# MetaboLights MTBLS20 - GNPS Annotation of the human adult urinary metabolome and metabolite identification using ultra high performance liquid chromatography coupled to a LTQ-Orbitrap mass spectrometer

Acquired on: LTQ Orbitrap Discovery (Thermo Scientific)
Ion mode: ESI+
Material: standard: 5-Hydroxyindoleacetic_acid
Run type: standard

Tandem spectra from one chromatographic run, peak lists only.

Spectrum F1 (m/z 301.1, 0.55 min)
268.4:22%; 245.1:100%; 236.6:5%; 201.5:9%; 197.2:5%; 197.2:6%; 197.1:10%; 197.1:10%; 188.8:20%; 151.0:6%; 150.9:8%; 119.3:5%; 104.6:6%; 85.7:5%

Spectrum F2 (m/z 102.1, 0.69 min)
102.1:100%; 102.1:34%; 101.9:16%; 96.6:18%; 85.7:16%; 79.8:12%; 73.9:17%; 70.9:10%; 70.1:12%; 53.0:11%; 52.1:12%; 52.1:38%; 52.0:15%; 52.0:11%

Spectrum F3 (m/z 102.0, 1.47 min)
102.1:100%; 102.1:17%; 96.6:7%; 85.7:11%; 70.9:6%; 70.1:7%; 67.0:7%; 59.4:7%; 55.7:6%; 53.0:9%; 52.1:8%; 52.1:10%; 52.1:10%; 50.2:7%

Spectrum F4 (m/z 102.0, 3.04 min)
102.1:100%; 102.1:10%; 102.0:5%; 85.7:10%; 84.8:4%; 79.9:6%; 70.1:6%; 67.0:6%; 59.4:6%; 53.0:7%; 52.1:8%; 52.1:7%; 52.1:11%; 51.6:6%
